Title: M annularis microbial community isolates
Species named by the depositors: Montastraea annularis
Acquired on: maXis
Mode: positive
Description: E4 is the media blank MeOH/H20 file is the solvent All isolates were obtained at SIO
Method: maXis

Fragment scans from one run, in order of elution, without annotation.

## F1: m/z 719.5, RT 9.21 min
+++ 15-50% at m/z 407.8,545.7,558.8,564.8,634.7,638.7,644.7,645.4,652.7,656.8,680.4,682.2,719.3.
++++ above 50% of base peak at m/z 719.5.

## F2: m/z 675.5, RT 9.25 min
+++ 15-50% at m/z 287.9,311.1,457.3,527.3,542.9,573.1,582.8,610.7,614.8,622.7,646.8,648.2,672.4.
++++ above 50% of base peak at m/z 675.5.

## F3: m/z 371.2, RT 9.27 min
+++ 15-50% at m/z 211.0,253.9,267.2,301.1,301.2,326.2,335.5,371.3.
++++ above 50% of base peak at m/z 308.4,339.1,359.9,368.4,369.4,371.2.

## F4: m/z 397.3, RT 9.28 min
+++ 15-50% at m/z 111.0,132.1,168.2,211.0,298.0,323.3,333.3,334.9,345.2,349.9,349.9,353.1,362.9.
++++ above 50% of base peak at m/z 397.3.

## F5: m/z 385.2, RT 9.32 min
+++ 15-50% at m/z 231.0,239.9,266.1,297.9,311.8,314.9,320.3,335.2,338.3,338.4,344.9,360.0,373.3.
++++ above 50% of base peak at m/z 385.2.

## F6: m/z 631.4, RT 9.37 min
++ 4-15% at m/z 447.2,484.8,507.3,623.8,629.1.
+++ 15-50% at m/z 148.5,186.1,273.2,465.1,504.8,525.8,571.8,629.3.
++++ above 50% of base peak at m/z 631.4.

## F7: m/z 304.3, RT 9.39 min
+++ 15-50% at m/z 130.0,180.9,189.0,203.6,261.4,266.1,267.6,269.0,276.3,281.9,284.1,288.1,304.2.
++++ above 50% of base peak at m/z 304.3.

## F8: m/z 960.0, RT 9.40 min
+++ 15-50% at m/z 288.9,625.8,736.6,743.9,782.7,784.1,800.7,802.6,810.6,822.2,864.8,876.6,956.7.
++++ above 50% of base peak at m/z 960.0.

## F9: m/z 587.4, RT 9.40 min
+++ 15-50% at m/z 235.8,324.9,339.2,341.1,425.9,428.8,464.9,507.8,516.8,522.8,538.8,541.4,587.5.
++++ above 50% of base peak at m/z 587.4.

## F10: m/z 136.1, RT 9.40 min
+ below 4% at m/z 106.3.
+++ 15-50% at m/z 110.4,113.5,121.1,122.1,123.0.
++++ above 50% of base peak at m/z 136.1.

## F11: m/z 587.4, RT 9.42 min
+++ 15-50% at m/z 284.9,341.8,419.2,424.8,455.8,487.4,520.8,529.0,529.1,540.8,556.8,561.8,587.6.
++++ above 50% of base peak at m/z 587.4.

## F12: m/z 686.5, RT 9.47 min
+++ 15-50% at m/z 288.9,436.4,437.7,603.7,639.1.
++++ above 50% of base peak at m/z 404.1,466.4,538.3,591.8,602.7,622.7,657.2,666.7,686.5.

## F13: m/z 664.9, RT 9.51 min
++++ above 50% of base peak at m/z 227.0,384.4,494.8,519.8,576.8,577.7,603.2,604.2,628.9,638.7,661.5,661.5,662.5,664.9.

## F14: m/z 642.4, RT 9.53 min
+++ 15-50% at m/z 177.1,495.3,532.8,536.3,576.8,577.3,577.4,577.8,599.1,608.7,614.8,623.9,625.7.
++++ above 50% of base peak at m/z 642.4.

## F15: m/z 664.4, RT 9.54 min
+++ 15-50% at m/z 199.0,311.3,313.3,385.2,397.3,419.1,661.5,662.4.
++++ above 50% of base peak at m/z 551.8,581.7,607.4,631.7,643.1,664.4.

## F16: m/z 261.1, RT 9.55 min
+++ 15-50% at m/z 131.0,199.1,199.6,208.6,227.1,230.9,246.2,261.2.
++++ above 50% of base peak at m/z 136.4,149.5,217.1,217.7,226.2,261.1.

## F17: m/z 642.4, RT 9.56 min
++ 4-15% at m/z 282.5.
+++ 15-50% at m/z 226.9,233.2,252.5,278.9,332.9,483.4,538.5,546.9,549.8,593.2,594.9,596.3.
++++ above 50% of base peak at m/z 642.4.

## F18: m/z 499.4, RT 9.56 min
+++ 15-50% at m/z 133.1,252.7,294.9,322.9,342.7,352.9,392.9,398.3,422.8,441.1,457.8,472.8,497.3.
++++ above 50% of base peak at m/z 499.4.

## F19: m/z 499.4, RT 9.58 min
+++ 15-50% at m/z 227.0,251.0,284.9,299.0,322.9,326.9,383.8,391.9,394.8,428.2,434.9,436.8,438.2.
++++ above 50% of base peak at m/z 499.4.

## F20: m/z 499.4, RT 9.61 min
+++ 15-50% at m/z 225.6,227.0,352.9,382.8,390.9,408.8,414.8,438.8,457.8,458.1,460.8,461.3,499.4.
++++ above 50% of base peak at m/z 499.4.

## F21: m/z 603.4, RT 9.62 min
+++ 15-50% at m/z 130.0,227.0,358.1,378.9,454.8,483.8,494.7,521.8,532.8,541.4,542.7,558.9,560.8.
++++ above 50% of base peak at m/z 603.4.

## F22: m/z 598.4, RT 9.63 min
+++ 15-50% at m/z 158.5,249.1,278.1,327.9,381.3,401.3,415.3,481.3,505.4,533.7,559.3,579.8,598.6.
++++ above 50% of base peak at m/z 598.4.

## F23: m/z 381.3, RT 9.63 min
++ 4-15% at m/z 140.9,338.2.
+++ 15-50% at m/z 266.9,280.9,299.2,300.9,314.2,323.3,333.2,333.9,340.8,351.2,381.2.
++++ above 50% of base peak at m/z 381.3.

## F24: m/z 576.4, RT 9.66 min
+++ 15-50% at m/z 210.1,216.9,378.8,409.2,432.8,482.8,483.9,493.8,495.2,513.4.
++++ above 50% of base peak at m/z 416.3,573.4,574.4,576.4.

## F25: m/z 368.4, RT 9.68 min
+++ 15-50% at m/z 178.0,205.9,206.0,207.1,239.1,239.9,281.2,301.9,316.9,345.3.
++++ above 50% of base peak at m/z 226.9,322.9,332.9,368.4.

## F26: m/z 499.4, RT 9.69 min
+++ 15-50% at m/z 109.2,227.0,333.2,399.2,438.8,452.3,452.8,458.8,496.4,496.8,497.3.
++++ above 50% of base peak at m/z 336.5,390.9,499.4.

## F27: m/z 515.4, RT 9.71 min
+++ 15-50% at m/z 194.1,233.2,242.9,288.1,297.2,339.8,345.4,382.8,445.9,452.8,470.8,513.3,515.1.
++++ above 50% of base peak at m/z 515.3.

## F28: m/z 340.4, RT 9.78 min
++ 4-15% at m/z 177.0,330.9.
+++ 15-50% at m/z 135.1,232.9,286.4,293.0,315.9,315.9,323.0,338.4,340.2,340.3.
++++ above 50% of base peak at m/z 206.1,340.4.

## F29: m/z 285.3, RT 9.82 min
+++ 15-50% at m/z 97.1,103.1,125.1,201.2,204.9,222.9,240.9,260.9,271.2,285.4.
++++ above 50% of base peak at m/z 123.1,139.1,187.2,285.3.

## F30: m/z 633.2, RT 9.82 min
++ 4-15% at m/z 159.0,226.9,254.1,419.1,504.9,566.2,566.3,599.9,633.2.
+++ 15-50% at m/z 329.2,356.6,478.4,631.4.
++++ above 50% of base peak at m/z 633.1.

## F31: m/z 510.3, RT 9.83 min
++ 4-15% at m/z 220.9,228.1,368.3,411.3,466.3,474.8,479.9,507.9.
+++ 15-50% at m/z 253.2,295.2,358.3,369.3,510.5.
++++ above 50% of base peak at m/z 510.3.

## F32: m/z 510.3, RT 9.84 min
++ 4-15% at m/z 194.1,200.9,245.0,336.3,341.2,345.3,361.2,447.8,480.0,488.2,510.3,510.4.
+++ 15-50% at m/z 339.7.
++++ above 50% of base peak at m/z 510.3.

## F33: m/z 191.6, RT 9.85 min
++++ above 50% of base peak at m/z 146.1,149.9,157.8,162.1,180.1,190.1.

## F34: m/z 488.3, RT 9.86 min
+++ 15-50% at m/z 177.1,224.1,240.9,288.9,308.9,323.2,356.9,373.1,401.7,419.2,446.4,446.9,485.4.
++++ above 50% of base peak at m/z 488.3.

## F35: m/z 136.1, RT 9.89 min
+++ 15-50% at m/z 107.1,121.1,122.1,134.1,135.9.
++++ above 50% of base peak at m/z 116.0,136.1.

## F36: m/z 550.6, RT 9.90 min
+++ 15-50% at m/z 97.5,127.0,169.0,179.0,329.8,344.1,438.6,460.8,466.2,471.2,529.1.
++++ above 50% of base peak at m/z 254.1,498.6,550.6.

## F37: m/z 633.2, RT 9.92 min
+++ 15-50% at m/z 393.1,457.1,607.8,631.4,633.1,633.3,633.4,633.4,633.5.
++++ above 50% of base peak at m/z 247.9,430.9,499.8,517.8,571.3.

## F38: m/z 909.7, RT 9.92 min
+++ 15-50% at m/z 382.9,580.4,604.7,618.7,640.9,658.7,675.7,680.7,686.6,701.2,790.2,799.7,815.7.
++++ above 50% of base peak at m/z 909.6.

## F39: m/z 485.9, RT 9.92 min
++++ above 50% of base peak at m/z 233.1,241.9,276.2,316.3,327.9,342.9,352.2,370.9,388.9,400.2,406.8,414.8,422.2,483.4.

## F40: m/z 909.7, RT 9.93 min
+++ 15-50% at m/z 107.0,135.0,159.0,584.4,600.8,714.7,733.9,739.7,836.2,841.8,845.7,848.2,907.4.
++++ above 50% of base peak at m/z 909.6.

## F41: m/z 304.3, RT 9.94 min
++ 4-15% at m/z 301.0.
+++ 15-50% at m/z 111.4,167.0,175.8,178.6,200.9,210.1,221.7,241.4,269.7,275.2,290.2,304.2.
++++ above 50% of base peak at m/z 304.3.

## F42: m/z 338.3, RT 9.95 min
++++ above 50% of base peak at m/z 140.6,158.0,253.9,256.3,257.3,272.2,272.9,308.9,311.2,327.8,329.3,338.1,338.3,338.3.

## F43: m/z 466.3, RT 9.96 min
++ 4-15% at m/z 178.7,264.9,329.4,410.3,420.2,443.1.
+++ 15-50% at m/z 311.3,336.8,455.8,456.3,463.4,463.8,466.3.
++++ above 50% of base peak at m/z 466.3.

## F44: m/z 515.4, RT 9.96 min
+++ 15-50% at m/z 159.0,314.0,321.8,355.2,415.2,447.2,451.8,471.1,476.2,515.4,515.5.
++++ above 50% of base peak at m/z 500.8,515.4,515.4.

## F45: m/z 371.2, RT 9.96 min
+++ 15-50% at m/z 220.9,283.3,303.1,305.9,329.2,345.3,371.2.
++++ above 50% of base peak at m/z 262.8,319.8,344.9,368.4,369.3,369.4,371.2.

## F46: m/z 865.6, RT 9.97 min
+++ 15-50% at m/z 278.9,424.9,518.8,530.2,575.4,673.7,741.2,754.7,783.4,784.7,790.8,801.7,865.6.
++++ above 50% of base peak at m/z 865.6.

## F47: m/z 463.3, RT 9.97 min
+++ 15-50% at m/z 219.1,221.1,255.9,349.8,385.2,400.8,401.2,420.9,441.4,461.4.
++++ above 50% of base peak at m/z 227.0,299.9,414.9,461.3.

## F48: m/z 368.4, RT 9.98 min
+++ 15-50% at m/z 157.3,257.7,271.1,300.9,306.2,322.2,324.3,330.8,330.9,336.1,341.2,341.3,368.6.
++++ above 50% of base peak at m/z 368.4.

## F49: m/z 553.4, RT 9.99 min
+++ 15-50% at m/z 164.2,198.0,259.1,289.9,289.9,485.8,488.8,512.2.
++++ above 50% of base peak at m/z 494.3,530.8,550.6,551.4,551.4,553.4.

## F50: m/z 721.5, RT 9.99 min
++++ above 50% of base peak at m/z 281.9,352.9,382.8,422.9,444.8,500.2,520.8,541.8,615.8,640.8,649.2,657.0,684.7,721.5.

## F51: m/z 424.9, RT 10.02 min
+++ 15-50% at m/z 159.0,195.1,308.9,423.2.
++++ above 50% of base peak at m/z 222.9,223.9,288.9,289.9,297.9,360.9,362.9,378.9,425.1,425.3.

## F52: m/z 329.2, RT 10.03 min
+++ 15-50% at m/z 241.0,268.3.
++++ above 50% of base peak at m/z 95.4,152.2,200.9,222.1,277.9,283.6,286.1,286.3,309.0,313.2,329.1,329.2.

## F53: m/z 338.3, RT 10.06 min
++ 4-15% at m/z 338.3.
+++ 15-50% at m/z 134.1,224.0,224.9,225.0,258.6,266.2,272.9,293.9,295.2,295.9,298.9,319.3.
++++ above 50% of base peak at m/z 338.3.

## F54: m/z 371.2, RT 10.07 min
+++ 15-50% at m/z 212.8,238.9,243.1,256.9,288.9,324.1,331.9,350.4,369.3.
++++ above 50% of base peak at m/z 199.0,368.4,369.3,369.4,371.2.

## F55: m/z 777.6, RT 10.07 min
+++ 15-50% at m/z 331.0,358.8,430.9,555.3,591.8,594.2,594.8,603.2,618.8,666.7,682.7,705.2,735.8.
++++ above 50% of base peak at m/z 777.6.

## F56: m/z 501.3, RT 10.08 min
+++ 15-50% at m/z 218.5,219.0,229.0,351.8,409.8,410.8,418.9,438.8,455.0,501.3.
++++ above 50% of base peak at m/z 227.0,458.8,499.4,501.4.

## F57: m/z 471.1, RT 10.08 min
++++ above 50% of base peak at m/z 172.1,287.0,304.9,314.9,322.9,323.9,385.3,428.8,449.2,468.8,469.4,471.1,471.3,471.4.

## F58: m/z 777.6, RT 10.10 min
++ 4-15% at m/z 297.0,390.9,462.6,511.1,521.2,595.2,616.7,618.2,684.8,692.8,711.1,723.1,739.2.
++++ above 50% of base peak at m/z 777.6.

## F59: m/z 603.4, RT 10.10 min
+++ 15-50% at m/z 226.9,381.3,419.9,425.8,426.8,501.4,506.8,524.1,542.8,559.8,586.8,601.4,601.8.
++++ above 50% of base peak at m/z 603.4.

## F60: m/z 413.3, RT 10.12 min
+++ 15-50% at m/z 99.1,240.9,279.9,300.9,364.9,365.8,410.3,410.5,413.2,413.3.
++++ above 50% of base peak at m/z 341.2,371.2,411.3,413.3.
